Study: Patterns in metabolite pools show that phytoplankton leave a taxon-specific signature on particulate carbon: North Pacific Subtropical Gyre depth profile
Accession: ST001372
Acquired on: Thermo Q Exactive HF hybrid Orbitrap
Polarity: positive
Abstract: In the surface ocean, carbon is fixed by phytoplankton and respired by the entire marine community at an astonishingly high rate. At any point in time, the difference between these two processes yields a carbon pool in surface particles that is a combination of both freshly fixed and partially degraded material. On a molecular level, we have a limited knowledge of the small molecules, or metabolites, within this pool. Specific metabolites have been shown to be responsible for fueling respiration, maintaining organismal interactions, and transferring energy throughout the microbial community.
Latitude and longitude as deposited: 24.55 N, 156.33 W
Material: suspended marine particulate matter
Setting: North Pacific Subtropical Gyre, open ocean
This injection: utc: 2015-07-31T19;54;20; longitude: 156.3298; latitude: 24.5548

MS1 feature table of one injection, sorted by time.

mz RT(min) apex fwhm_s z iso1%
663.444 1.07 9.9e4 2 - -
109.551 1.07 9.8e4 1 - -
167.549 1.07 9.5e4 26 - -
227.923 1.07 8.8e4 11 - -
119.988 1.07 8.4e4 4 - -
221.008 1.07 8.2e4 29 - -
225.926 1.07 8.1e4 7 - -
144.982 1.07 7.2e4 14 - -
130.159 1.08 2.2e5 3 - -
186.028 1.08 1.2e5 14 - -
118.069 1.08 9.6e4 17 - -
264.047 1.08 8.5e4 9 - -
170.049 1.08 8.3e4 4 - -
290.171 1.08 7.7e4 11 - -
180.062 1.08 1.6e5 33 - -
260.161 1.08 1.4e5 7 - -
294.182 1.09 2.0e5 3 - -
236.052 1.09 1.6e5 1 - -
253.119 1.09 1.2e5 3 - -
266.166 1.09 8.7e4 3 - -
255.232 1.09 6.6e4 3 - -
167.068 1.09 6.5e4 4 - -
136.087 1.09 6.4e4 5 - -
185.100 1.09 7.1e5 2 - -
277.126 1.09 2.4e5 3 - -
120.066 1.09 1.5e5 5 - -
259.116 1.09 9.0e4 3 - -
160.097 1.09 8.9e4 20 - -
304.811 1.09 7.6e4 3 - -
111.044 1.10 5.6e5 1 - -
99.045 1.10 4.7e5 1 - -
210.059 1.10 4.3e5 187 - -
115.039 1.10 4.2e5 3 - -
197.041 1.10 3.4e5 2 - -
107.071 1.10 3.4e5 3 - -
130.086 1.10 3.1e5 6 - -
145.050 1.10 3.0e5 1 - -
141.047 1.10 2.9e5 3 - -
230.085 1.10 2.9e5 6 - -
113.024 1.10 2.8e5 2 - -
203.076 1.10 1.7e5 3 - -
115.076 1.10 1.7e5 59 - -
156.014 1.10 1.5e5 3 - -
131.071 1.10 1.4e5 3 - -
162.008 1.10 1.1e5 11 - -
144.066 1.10 8.9e4 3 - -
186.061 1.10 8.1e4 2 - -
152.057 1.10 7.3e5 3 - -
306.081 1.10 3.8e5 2 - -
165.065 1.10 2.7e5 3 - -
166.073 1.10 9.8e4 1 - -
198.062 1.10 8.7e4 1 - -
186.039 1.11 4.1e5 2 - -
226.053 1.11 1.4e5 115 - -
200.038 1.11 1.0e5 2 - -
274.176 1.11 7.8e4 5 - -
129.979 1.11 7.6e4 2 - -
200.877 1.11 6.1e4 2 - -
112.051 1.11 1.8e5 3 - -
128.131 1.12 4.6e5 3 - -
144.048 1.12 1.4e5 2 - -
173.130 1.12 1.3e5 2 - -
111.541 1.12 5.9e4 5 - -
224.128 1.13 3.0e5 2 - -
134.081 1.13 7.2e4 75 - -
210.050 1.13 1.7e5 2 - -
233.150 1.13 1.6e5 7 - -
182.081 1.13 1.1e5 3 - -
275.088 1.13 9.0e4 2 - -
234.061 1.13 8.9e4 2 - -
304.187 1.13 8.0e4 3 - -
275.110 1.13 7.1e4 4 - -
227.983 1.13 5.1e4 3 - -
149.060 1.14 1.7e5 3 - -
131.049 1.14 1.3e5 2 - -
91.055 1.14 9.7e4 27 - -
91.028 1.14 7.9e4 5 - -
268.009 1.14 7.8e4 1 - -
136.076 1.14 7.3e4 14 - -
112.018 1.14 7.3e4 2 - -
216.940 1.14 5.5e4 4 - -
111.045 1.14 5.8e5 1 - -
123.056 1.14 5.0e5 5 - -
230.060 1.14 1.4e5 3 - -
107.050 1.14 1.2e5 3 - -
165.051 1.14 6.2e4 15 - -
118.972 1.14 4.8e4 3 - -
206.139 1.15 1.0e5 2 - -
155.994 1.15 5.5e4 7 - -
101.108 1.15 5.4e4 4 - -
200.972 1.15 5.4e4 2 - -
247.115 1.16 3.0e5 2 - -
159.936 1.16 5.8e4 5 - -
98.097 1.16 5.1e4 2 - -
162.078 1.16 5.2e5 2 - -
374.736 1.16 7.3e4 5 - -
157.046 1.16 5.7e4 5 - -
150.052 1.16 5.0e4 3 - -
285.145 1.17 1.9e5 3 - -
216.095 1.17 1.9e5 13 - -
200.165 1.17 1.3e5 3 - -
188.165 1.17 9.2e4 2 - -
100.064 1.17 6.4e4 12 - -
137.998 1.17 5.3e4 10 - -
144.066 1.17 4.5e4 4 - -
174.124 1.17 6.2e4 4 - -
129.979 1.17 5.9e4 9 - -
181.574 1.17 5.6e4 3 - -
186.061 1.17 5.0e4 2 - -
142.061 1.17 4.7e4 2 - -
269.113 1.18 1.1e5 4 - -
111.117 1.18 8.3e4 75 - -
149.941 1.18 5.3e4 10 - -
154.134 1.18 4.8e4 3 - -
305.121 1.19 7.0e4 1 - -
255.232 1.19 6.1e4 8 - -
408.703 1.19 4.8e4 3 - -
294.145 1.20 8.5e4 4 - -
214.115 1.20 6.9e4 5 - -
181.122 1.20 4.7e4 2 - -
182.067 1.20 4.3e5 2 - -
187.094 1.20 3.3e5 3 - -
101.053 1.20 5.4e4 3 - -
153.128 1.20 4.8e4 4 - -
175.913 1.20 4.6e4 4 - -
180.052 1.21 1.1e5 2 - -
198.062 1.21 9.8e4 2 - -
357.214 1.21 6.8e4 4 - -
201.147 1.21 7.0e4 2 - -
161.092 1.21 6.3e4 3 - -
181.097 1.21 5.4e4 2 - -
169.086 1.21 5.0e4 6 - -
119.061 1.22 2.9e5 6 - -
322.188 1.22 1.6e5 3 - -
239.103 1.22 1.1e5 4 - -
180.990 1.22 5.5e4 7 - -
174.025 1.22 5.2e4 6 - -
107.086 1.22 4.8e4 4 - -
157.084 1.22 4.7e5 3 - -
275.075 1.22 1.3e5 3 - -
136.087 1.22 5.5e4 5 - -
118.972 1.22 5.2e4 5 - -
296.124 1.22 5.0e4 2 - -
239.034 1.22 5.0e4 5 - -
283.263 1.22 4.8e4 4 - -
217.007 1.22 4.8e4 6 - -
208.191 1.22 4.8e4 2 - -
197.023 1.22 4.7e4 4 - -
137.046 1.23 5.8e5 2 - -
135.102 1.23 1.1e5 4 - -
238.144 1.23 8.5e4 3 - -
214.064 1.23 6.6e4 3 - -
259.202 1.23 6.5e4 2 - -
123.117 1.23 4.9e4 8 - -
223.058 1.23 6.5e4 3 - -
201.073 1.24 1.4e5 3 - -
359.229 1.24 7.3e4 5 - -
235.100 1.24 6.7e4 2 - -
161.096 1.24 6.8e4 49 - -
186.061 1.24 5.5e4 2 - -
171.025 1.24 5.2e4 13 - -
186.897 1.24 4.5e4 7 - -
158.016 1.25 6.1e4 10 - -
267.014 1.25 4.9e4 5 - -
185.140 1.25 4.8e4 4 - -
150.028 1.26 7.4e4 9 - -
101.097 1.26 7.2e4 148 - -
153.128 1.26 5.7e4 5 - -
123.081 1.26 5.2e4 3 - -
271.227 1.26 4.7e4 2 - -
296.606 1.27 3.6e5 3 2 25
119.086 1.27 5.2e4 13 - -
253.119 1.28 1.4e5 4 - -
201.147 1.28 9.4e4 3 - -
183.113 1.28 6.1e4 3 - -
145.035 1.28 5.6e4 2 - -
249.185 1.28 5.6e4 3 - -
268.176 1.28 1.0e5 4 - -
162.002 1.28 6.1e4 8 - -
214.064 1.28 5.6e4 2 - -
205.107 1.28 5.4e4 2 - -
236.824 1.28 5.1e4 2 - -
223.118 1.29 1.1e5 4 - -
310.140 1.29 7.2e4 3 - -
159.936 1.30 5.5e4 4 - -
200.859 1.30 5.2e4 3 - -
283.129 1.30 1.3e5 4 - -
161.117 1.30 1.0e5 4 - -
109.029 1.30 8.8e4 9 - -
129.054 1.30 6.9e4 8 - -
131.071 1.30 5.7e4 3 - -
151.112 1.30 5.1e4 2 - -
118.098 1.30 4.7e4 4 - -
208.191 1.30 4.6e4 3 - -
275.110 1.31 4.0e5 4 - -
143.107 1.31 2.8e5 4 - -
183.099 1.31 2.1e5 2 - -
125.096 1.31 1.3e5 18 - -
154.014 1.31 6.6e4 16 - -
284.207 1.31 6.4e5 2 1 14
